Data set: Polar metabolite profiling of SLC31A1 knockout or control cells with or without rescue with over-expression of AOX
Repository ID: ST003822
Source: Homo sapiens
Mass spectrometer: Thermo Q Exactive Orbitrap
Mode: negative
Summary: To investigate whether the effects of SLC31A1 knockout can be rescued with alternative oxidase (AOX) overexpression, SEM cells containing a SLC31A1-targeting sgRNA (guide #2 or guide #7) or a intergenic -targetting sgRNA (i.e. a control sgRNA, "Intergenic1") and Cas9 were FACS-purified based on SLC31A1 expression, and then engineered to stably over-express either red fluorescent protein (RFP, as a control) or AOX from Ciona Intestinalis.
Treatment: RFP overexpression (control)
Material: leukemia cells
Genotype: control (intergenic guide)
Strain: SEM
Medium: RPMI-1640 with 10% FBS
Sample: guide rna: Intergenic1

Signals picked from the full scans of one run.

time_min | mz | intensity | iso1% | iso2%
1.62 | 289.980 | 1.1e5 | - | -
1.62 | 336.013 | 1.0e5 | - | -
1.62 | 344.979 | 8.5e4 | - | -
1.62 | 288.016 | 8.2e4 | - | -
1.62 | 209.155 | 7.6e4 | - | -
1.62 | 269.212 | 7.2e4 | - | -
1.62 | 313.079 | 6.8e4 | - | -
1.62 | 434.309 | 6.7e4 | - | -
1.62 | 225.927 | 6.6e4 | - | -
1.65 | 846.594 | 1.0e6 | - | -
1.65 | 792.545 | 9.7e5 | 44 | -
1.65 | 309.171 | 6.4e5 | 18 | -
1.65 | 818.560 | 5.5e5 | 49 | -
1.65 | 843.567 | 1.9e5 | - | -
1.65 | 239.060 | 1.6e5 | - | -
1.65 | 743.546 | 1.4e5 | - | -
1.65 | 828.580 | 1.2e5 | - | -
1.65 | 816.544 | 8.2e4 | - | -
1.65 | 91.178 | 7.1e4 | - | -
1.65 | 834.589 | 6.8e4 | - | -
1.65 | 249.150 | 6.7e4 | - | -
1.67 | 528.273 | 1.8e5 | 39 | -
1.67 | 269.140 | 1.1e5 | - | -
1.67 | 871.597 | 2.3e5 | 80 | -
1.67 | 778.566 | 1.5e5 | - | -
1.67 | 153.992 | 1.3e5 | - | -
1.67 | 806.561 | 1.2e5 | - | -
1.67 | 832.576 | 9.2e4 | - | -
1.70 | 223.029 | 1.5e5 | - | -
1.70 | 130.051 | 8.5e4 | - | -
1.70 | 826.565 | 6.6e4 | - | -
1.72 | 379.207 | 9.5e4 | - | -
1.72 | 422.774 | 8.4e4 | - | -
1.72 | 378.818 | 7.7e4 | - | -
1.72 | 821.580 | 7.6e5 | 32 | -
1.72 | 847.598 | 4.7e5 | - | -
1.72 | 860.617 | 1.6e5 | 48 | -
1.72 | 135.030 | 1.6e5 | - | -
1.72 | 804.581 | 1.0e5 | - | -
1.72 | 765.574 | 9.3e4 | - | -
1.72 | 761.552 | 8.6e4 | - | -
1.75 | 794.557 | 2.1e5 | - | -
1.75 | 810.534 | 7.2e4 | - | -
1.77 | 763.567 | 5.7e5 | - | -
1.77 | 258.008 | 1.5e5 | - | -
1.77 | 616.475 | 7.9e4 | - | -
1.80 | 379.027 | 1.7e5 | - | -
1.80 | 185.155 | 1.4e5 | - | -
1.80 | 154.996 | 8.9e4 | - | -
1.80 | 874.623 | 8.0e4 | - | -
1.80 | 699.501 | 7.5e4 | - | -
1.82 | 584.359 | 1.3e5 | - | -
1.82 | 498.289 | 1.2e5 | - | -
1.82 | 226.009 | 1.2e5 | - | -
1.82 | 422.921 | 1.2e5 | - | -
1.82 | 556.327 | 7.3e4 | - | -
1.82 | 416.948 | 6.5e4 | - | -
1.82 | 423.027 | 3.2e5 | - | -
1.82 | 764.570 | 3.0e5 | - | -
1.82 | 485.992 | 2.3e5 | 21 | -
1.82 | 365.991 | 2.0e5 | - | -
1.82 | 423.035 | 1.6e5 | - | -
1.82 | 379.040 | 1.6e5 | - | -
1.82 | 423.227 | 1.6e5 | - | -
1.82 | 366.982 | 1.5e5 | - | -
1.82 | 379.203 | 1.4e5 | - | -
1.82 | 153.992 | 1.4e5 | - | -
1.82 | 94.114 | 1.2e5 | - | -
1.82 | 352.982 | 1.2e5 | - | -
1.82 | 506.979 | 1.2e5 | - | -
1.82 | 108.003 | 8.5e4 | - | -
1.82 | 332.975 | 8.2e4 | - | -
1.84 | 551.960 | 7.1e4 | - | -
1.84 | 423.091 | 6.7e4 | - | -
1.85 | 135.971 | 1.0e5 | - | -
1.85 | 790.551 | 9.0e4 | - | -
1.85 | 832.575 | 6.6e4 | - | -
1.85 | 161.009 | 6.5e4 | - | -
1.87 | 456.970 | 2.8e5 | 26 | -
1.87 | 349.978 | 2.1e5 | - | -
1.87 | 393.022 | 1.9e5 | 17 | -
1.87 | 378.968 | 1.5e5 | - | -
1.87 | 503.973 | 1.1e5 | - | -
1.87 | 550.962 | 1.9e5 | - | -
1.87 | 379.047 | 1.7e5 | - | -
1.87 | 135.030 | 1.4e5 | - | -
1.87 | 422.767 | 1.0e5 | - | -
1.87 | 251.483 | 1.0e5 | - | -
1.87 | 639.902 | 7.9e4 | - | -
1.87 | 795.565 | 7.8e4 | - | -
1.87 | 145.014 | 6.6e4 | - | -
1.90 | 456.975 | 3.4e5 | - | -
1.90 | 742.543 | 2.3e5 | - | -
1.90 | 334.096 | 1.3e5 | - | -
1.90 | 458.971 | 1.2e5 | - | -
1.90 | 233.155 | 9.2e4 | - | -
1.90 | 850.616 | 8.1e4 | - | -
1.90 | 172.143 | 8.1e4 | - | -
1.90 | 213.186 | 7.5e4 | - | -
1.90 | 112.999 | 7.1e4 | - | -
1.90 | 201.114 | 7.0e4 | - | -
1.95 | 172.958 | 8.2e4 | - | -
1.95 | 198.955 | 8.2e4 | - | -
1.95 | 149.009 | 7.2e4 | - | -
1.97 | 138.002 | 2.3e5 | - | -
1.97 | 354.963 | 1.5e5 | - | -
1.97 | 123.015 | 7.5e4 | - | -
1.97 | 332.985 | 6.6e4 | - | -
2.00 | 302.061 | 7.8e5 | 15 | -
2.00 | 171.139 | 7.3e5 | - | -
2.00 | 333.092 | 7.1e5 | - | -
2.00 | 279.045 | 3.6e5 | 17 | -
2.00 | 289.102 | 2.4e5 | - | -
2.00 | 212.012 | 1.5e5 | - | -
2.00 | 153.992 | 7.0e4 | - | -
2.01 | 482.255 | 7.9e4 | 79 | -
2.02 | 192.049 | 9.9e5 | 11 | -
2.02 | 165.041 | 4.2e5 | - | -
2.02 | 323.035 | 1.4e5 | - | -
2.02 | 177.092 | 8.0e4 | - | -
2.02 | 214.009 | 7.6e4 | - | -
2.04 | 378.968 | 9.5e4 | - | -
2.05 | 744.559 | 2.6e5 | - | -
2.05 | 770.060 | 1.3e5 | - | -
2.05 | 806.597 | 1.3e5 | - | -
2.05 | 96.977 | 1.3e5 | - | -
2.05 | 752.561 | 1.1e5 | - | -
2.05 | 350.015 | 9.0e4 | - | -
2.05 | 258.921 | 8.9e4 | - | -
2.05 | 596.963 | 7.8e4 | - | -
2.07 | 143.108 | 1.0e6 | 12 | -
2.07 | 378.024 | 1.2e5 | - | -
2.09 | 366.064 | 6.8e4 | - | -
2.10 | 138.020 | 8.3e5 | - | -
2.10 | 848.609 | 4.7e5 | 50 | -
2.10 | 457.054 | 3.3e5 | 24 | 12
2.10 | 209.010 | 2.9e5 | - | -
2.10 | 272.063 | 2.1e5 | - | -
2.10 | 197.997 | 1.7e5 | - | -
2.10 | 393.982 | 1.3e5 | - | -
2.10 | 151.010 | 9.3e4 | - | -
2.10 | 254.052 | 8.3e4 | - | -
2.10 | 185.119 | 7.8e4 | - | -
2.10 | 413.064 | 7.7e4 | - | -
2.10 | 161.009 | 7.2e4 | - | -
2.10 | 141.092 | 7.0e4 | - | -
2.10 | 116.929 | 6.9e4 | - | -
2.10 | 297.896 | 6.7e4 | - | -
2.11 | 242.176 | 9.8e5 | 16 | -
2.12 | 268.073 | 1.6e5 | - | -
2.12 | 123.009 | 7.4e4 | - | -
2.15 | 745.562 | 1.3e5 | - | -
2.15 | 448.307 | 1.1e5 | - | -
2.15 | 182.038 | 1.0e5 | - | -
2.17 | 129.092 | 9.2e5 | 9 | -
2.17 | 295.898 | 1.4e5 | - | -
2.17 | 423.027 | 1.2e5 | - | -
2.17 | 71.890 | 1.2e5 | - | -
2.17 | 130.931 | 9.2e4 | - | -
2.17 | 807.600 | 8.3e4 | - | -
2.17 | 561.970 | 7.0e4 | - | -
2.20 | 179.000 | 2.3e5 | - | -
2.20 | 178.983 | 2.0e5 | - | -
2.20 | 149.000 | 2.0e5 | - | -
2.20 | 148.988 | 1.6e5 | - | -
2.20 | 226.181 | 1.2e5 | - | -
2.20 | 148.945 | 1.1e5 | - | -
2.20 | 130.051 | 8.7e4 | - | -
2.20 | 153.023 | 7.9e4 | - | -
2.20 | 151.001 | 7.7e4 | - | -
2.20 | 221.082 | 6.5e4 | - | -
2.22 | 148.988 | 2.6e5 | - | -
2.22 | 135.030 | 1.8e5 | - | -
2.22 | 257.982 | 1.3e5 | - | -
2.22 | 228.161 | 1.3e5 | - | -
2.22 | 163.077 | 9.5e4 | - | -
2.22 | 570.041 | 9.4e4 | - | -
2.22 | 149.072 | 9.0e4 | - | -
2.22 | 130.017 | 7.7e4 | - | -
2.22 | 449.048 | 7.3e4 | - | -
2.22 | 235.036 | 7.0e4 | - | -
2.22 | 210.041 | 6.6e4 | - | -
2.25 | 126.996 | 7.2e5 | - | -
2.25 | 182.046 | 3.6e5 | - | -
2.25 | 197.013 | 3.4e5 | - | -
2.25 | 112.986 | 1.9e5 | - | -
2.25 | 141.983 | 1.8e5 | - | -
2.25 | 547.077 | 9.3e4 | - | -
2.25 | 320.089 | 9.3e4 | - | -
2.25 | 277.029 | 8.9e4 | - | -
2.25 | 236.002 | 8.3e4 | - | -
2.25 | 199.009 | 8.3e4 | - | -
2.25 | 138.056 | 7.4e4 | - | -
2.25 | 443.039 | 6.6e4 | - | -
2.27 | 199.976 | 1.2e6 | 9 | 35
2.27 | 125.988 | 1.0e6 | - | -
2.27 | 127.985 | 3.4e5 | - | -
2.27 | 179.000 | 3.1e5 | - | -
2.27 | 128.993 | 2.3e5 | - | -
2.27 | 148.946 | 1.7e5 | - | -
2.27 | 183.103 | 1.2e5 | - | -
2.30 | 129.056 | 7.4e5 | - | -
2.30 | 177.031 | 4.8e5 | - | -
2.30 | 135.061 | 3.4e5 | - | -
2.30 | 259.034 | 1.8e5 | - | -
2.30 | 150.044 | 1.7e5 | - | -
2.30 | 253.047 | 1.6e5 | - | -
2.30 | 477.036 | 1.6e5 | - | -
2.30 | 158.986 | 1.2e5 | - | -
2.30 | 229.023 | 1.1e5 | - | -
2.30 | 421.018 | 9.2e4 | - | -
2.30 | 209.003 | 8.7e4 | - | -
2.30 | 163.985 | 8.5e4 | - | -
2.30 | 244.986 | 8.0e4 | - | -
2.30 | 140.035 | 8.0e4 | - | -
2.30 | 267.099 | 6.5e4 | - | -
2.32 | 661.058 | 6.3e5 | 38 | 14
2.32 | 475.111 | 5.9e5 | 30 | -
2.32 | 497.093 | 1.5e5 | 35 | 10
2.32 | 526.165 | 9.1e4 | - | -
2.32 | 334.050 | 8.1e4 | - | -
2.32 | 136.054 | 5.5e5 | - | -
2.32 | 107.061 | 3.8e5 | - | -
2.32 | 133.041 | 3.6e5 | - | -
2.32 | 137.025 | 2.5e5 | - | -
2.32 | 123.010 | 2.1e5 | - | -
2.32 | 385.035 | 1.7e5 | - | -
2.32 | 122.025 | 1.6e5 | - | -
2.32 | 157.087 | 1.5e5 | - | -
2.32 | 167.046 | 1.3e5 | - | -
2.32 | 109.041 | 1.2e5 | - | -
2.32 | 117.046 | 1.2e5 | - | -
2.32 | 134.049 | 1.2e5 | - | -
2.32 | 95.025 | 8.8e4 | - | -
2.32 | 121.998 | 8.4e4 | - | -
2.32 | 728.564 | 7.6e4 | - | -
2.32 | 272.050 | 7.4e4 | - | -
2.32 | 112.040 | 7.3e4 | - | -
2.32 | 154.963 | 7.3e4 | - | -
2.35 | 381.981 | 1.8e5 | - | -
2.35 | 180.999 | 1.2e5 | - | -
2.35 | 150.998 | 1.1e5 | - | -
2.35 | 115.004 | 7.4e4 | - | -
2.35 | 194.006 | 7.1e4 | - | -
2.35 | 122.991 | 7.1e4 | - | -
2.35 | 396.034 | 6.7e4 | - | -
2.35 | 411.038 | 6.5e4 | - | -
2.37 | 179.055 | 1.6e5 | - | -
2.37 | 149.041 | 1.4e5 | - | -
2.37 | 173.119 | 1.1e5 | - | -
2.37 | 347.018 | 9.4e4 | - | -
2.37 | 419.003 | 8.7e4 | - | -
2.40 | 483.023 | 2.2e5 | - | -
2.40 | 257.981 | 1.2e5 | - | -
2.40 | 147.030 | 8.3e4 | - | -
2.42 | 147.057 | 4.1e5 | - | -
2.42 | 380.056 | 3.2e5 | 23 | -
2.42 | 149.000 | 2.9e5 | - | -
2.42 | 178.999 | 2.8e5 | - | -
2.42 | 185.119 | 7.9e4 | - | -
2.45 | 136.994 | 7.6e5 | - | -
2.45 | 151.001 | 1.4e5 | - | -
2.45 | 469.957 | 1.1e5 | - | -
2.45 | 149.072 | 1.0e5 | - | -
2.45 | 182.010 | 8.5e4 | - | -
2.45 | 185.082 | 7.9e4 | - | -
2.45 | 163.077 | 6.9e4 | - | -
2.47 | 118.030 | 2.1e5 | - | -
2.47 | 155.000 | 2.0e5 | - | -
2.47 | 163.985 | 1.3e5 | - | -
2.47 | 173.018 | 1.2e5 | - | -
2.47 | 413.943 | 8.8e4 | - | -
2.47 | 225.981 | 7.8e4 | - | -
2.47 | 151.040 | 7.5e4 | - | -
2.50 | 126.012 | 6.0e5 | 8 | 32
2.50 | 179.992 | 4.0e5 | - | -
2.50 | 447.004 | 9.6e4 | - | -
2.52 | 261.937 | 5.1e5 | 17 | -
2.52 | 179.001 | 4.2e5 | - | -
2.52 | 468.954 | 4.0e5 | - | -
2.52 | 192.067 | 1.5e5 | - | -
2.52 | 185.112 | 8.7e4 | - | -
2.52 | 147.066 | 7.0e4 | - | -
2.54 | 448.967 | 1.1e6 | - | -
2.54 | 224.978 | 6.0e5 | - | -
2.55 | 149.001 | 3.7e5 | - | -
2.55 | 148.988 | 3.2e5 | - | -
2.55 | 93.035 | 1.9e5 | - | -
2.55 | 135.051 | 1.5e5 | - | -
2.55 | 500.922 | 6.7e4 | - | -
2.57 | 83.014 | 4.9e5 | - | -
2.57 | 179.057 | 1.9e5 | - | -
2.57 | 310.003 | 1.0e5 | - | -
2.57 | 84.009 | 1.0e5 | - | -
2.57 | 522.083 | 9.7e4 | - | -
2.57 | 147.030 | 9.1e4 | - | -
2.57 | 135.015 | 8.8e4 | - | -
2.57 | 200.998 | 8.2e4 | - | -
2.57 | 588.052 | 7.8e4 | - | -
2.57 | 145.014 | 7.8e4 | - | -
2.57 | 247.073 | 6.9e4 | - | -
2.57 | 370.974 | 6.7e4 | - | -
2.60 | 364.062 | 9.2e5 | - | -
2.60 | 122.003 | 7.7e5 | - | -
2.60 | 163.052 | 2.7e5 | - | -
2.60 | 183.078 | 1.9e5 | - | -
2.60 | 135.051 | 1.8e5 | - | -
2.60 | 806.597 | 8.3e4 | - | -
2.62 | 178.984 | 4.3e5 | - | -
2.62 | 96.977 | 1.1e5 | - | -
2.62 | 135.046 | 7.2e4 | - | -
2.62 | 184.062 | 7.1e4 | - | -
2.65 | 192.013 | 1.3e5 | - | -
2.65 | 297.026 | 1.0e5 | - | -
2.65 | 169.087 | 8.0e4 | - | -
2.65 | 185.155 | 7.1e4 | - | -
2.65 | 122.044 | 7.0e4 | - | -
2.65 | 167.989 | 7.0e4 | - | -
2.67 | 122.995 | 7.9e5 | - | -
2.67 | 149.994 | 3.9e5 | - | -
2.67 | 847.008 | 3.2e5 | - | -
2.67 | 349.009 | 2.5e5 | - | -
2.67 | 425.995 | 2.4e5 | - | -
2.67 | 144.030 | 2.3e5 | - | -
2.67 | 365.065 | 2.2e5 | - | -
2.67 | 347.035 | 1.8e5 | 21 | -
2.67 | 181.062 | 1.6e5 | - | -
2.67 | 130.017 | 1.5e5 | - | -
2.67 | 151.001 | 1.5e5 | - | -
2.67 | 71.890 | 1.2e5 | - | -
2.67 | 243.016 | 1.0e5 | - | -
2.67 | 150.998 | 1.0e5 | - | -
2.67 | 163.077 | 8.7e4 | - | -
2.67 | 442.933 | 8.1e4 | - | -
2.67 | 194.007 | 8.1e4 | - | -
2.67 | 244.009 | 7.0e4 | - | -
2.70 | 339.030 | 2.5e5 | 24 | -
2.70 | 885.556 | 2.3e5 | 46 | -
2.70 | 149.042 | 1.9e5 | - | -
2.70 | 148.946 | 1.9e5 | - | -
2.70 | 870.592 | 1.2e5 | - | -
2.70 | 668.970 | 1.1e5 | 36 | -
2.70 | 119.025 | 7.9e4 | - | -
2.70 | 243.180 | 7.6e4 | - | -
2.70 | 224.003 | 7.4e4 | - | -
2.70 | 137.062 | 6.7e4 | - | -
2.72 | 661.058 | 2.7e5 | 38 | -
2.72 | 332.006 | 2.5e5 | - | -
2.72 | 149.036 | 6.2e5 | - | -
2.72 | 101.061 | 5.0e5 | - | -
2.72 | 151.998 | 2.8e5 | - | -
2.72 | 265.029 | 2.5e5 | 5 | -
2.72 | 364.988 | 2.4e5 | - | -
2.72 | 151.981 | 2.4e5 | - | -
2.72 | 190.055 | 2.2e5 | - | -
2.72 | 178.981 | 2.0e5 | - | -
2.72 | 767.549 | 1.4e5 | 47 | -
2.72 | 848.010 | 1.2e5 | 77 | -
2.72 | 722.517 | 1.2e5 | - | -
2.72 | 734.010 | 1.1e5 | - | -
2.72 | 135.061 | 1.0e5 | - | -
2.72 | 115.004 | 9.7e4 | - | -
2.72 | 150.044 | 9.2e4 | - | -
2.72 | 370.974 | 8.4e4 | - | -
2.72 | 204.052 | 8.4e4 | - | -
2.72 | 135.098 | 7.7e4 | - | -
2.72 | 818.559 | 6.6e4 | - | -
2.72 | 205.160 | 6.6e4 | - | -
2.74 | 399.058 | 8.0e4 | - | -
2.74 | 248.080 | 6.7e4 | - | -
2.75 | 121.030 | 1.1e6 | - | -
2.75 | 242.013 | 7.8e5 | - | -
2.75 | 350.976 | 7.7e5 | 15 | 11
2.75 | 178.984 | 4.0e5 | - | -
2.75 | 353.050 | 3.7e5 | 24 | -
2.75 | 533.992 | 2.9e5 | - | -
2.75 | 454.969 | 2.5e5 | 32 | -
2.75 | 407.002 | 2.3e5 | - | -
2.75 | 397.948 | 1.9e5 | - | -
2.75 | 211.073 | 1.5e5 | - | -
2.75 | 408.981 | 1.5e5 | 12 | -
2.75 | 171.067 | 1.4e5 | - | -
2.75 | 563.021 | 1.3e5 | - | -
2.75 | 276.988 | 1.3e5 | - | -
2.75 | 180.013 | 1.2e5 | - | -
2.75 | 212.003 | 1.1e5 | - | -
2.75 | 349.978 | 9.8e4 | - | -
2.75 | 311.915 | 8.9e4 | - | -
2.75 | 182.010 | 8.7e4 | - | -
2.75 | 131.071 | 8.1e4 | - | -
2.75 | 135.015 | 7.4e4 | - | -
2.75 | 420.034 | 7.0e4 | - | -
2.75 | 277.145 | 6.7e4 | - | -
2.75 | 123.006 | 6.6e4 | - | -
2.77 | 87.009 | 5.4e5 | - | -
2.77 | 113.024 | 3.8e5 | - | -
2.77 | 98.025 | 2.2e5 | - | -
2.77 | 178.929 | 1.9e5 | - | -
2.77 | 148.946 | 1.6e5 | - | -
2.77 | 112.999 | 1.0e5 | - | -
